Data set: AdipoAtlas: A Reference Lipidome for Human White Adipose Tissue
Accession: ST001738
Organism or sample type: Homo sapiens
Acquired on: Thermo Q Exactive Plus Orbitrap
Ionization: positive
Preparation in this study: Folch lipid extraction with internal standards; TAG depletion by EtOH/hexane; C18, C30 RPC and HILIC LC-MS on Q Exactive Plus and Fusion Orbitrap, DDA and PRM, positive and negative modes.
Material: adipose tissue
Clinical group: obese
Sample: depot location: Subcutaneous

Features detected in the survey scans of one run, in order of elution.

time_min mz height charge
14.46 152.101 2.1e5 -
14.47 153.114 1.8e6 -
14.47 165.114 1.5e6 -
14.47 206.140 4.1e5 -
14.48 165.051 2.0e6 -
14.48 183.062 1.9e6 -
14.48 201.002 2.3e5 -
14.50 214.095 5.0e5 -
14.51 162.969 1.4e6 -
14.53 177.981 2.2e6 -
14.53 153.114 1.8e6 -
14.53 214.084 5.9e5 -
14.53 198.997 2.4e5 -
14.54 158.973 2.1e6 1
14.54 176.023 1.2e6 -
14.54 159.030 3.8e5 -
14.54 171.102 2.0e5 -
14.56 218.010 3.0e5 -
14.56 162.969 1.4e6 -
14.57 162.969 1.3e6 -
14.57 276.196 2.4e5 -
14.58 165.114 8.8e5 -
14.59 201.002 2.2e5 -
14.62 153.114 2.7e6 -
14.62 165.114 2.1e6 -
14.62 206.140 6.0e5 -
14.62 152.118 5.8e5 -
14.62 181.145 3.7e5 -
14.62 169.145 3.6e5 -
14.62 183.124 3.0e5 -
14.62 218.140 2.6e5 -
14.62 154.134 2.6e5 -
14.62 196.156 2.4e5 -
14.62 193.109 1.9e5 -
14.65 202.994 2.1e6 -
14.66 183.062 2.1e6 -
14.68 176.023 1.2e6 -
14.68 214.085 4.5e5 -
14.68 214.095 4.2e5 -
14.70 218.010 3.1e5 -
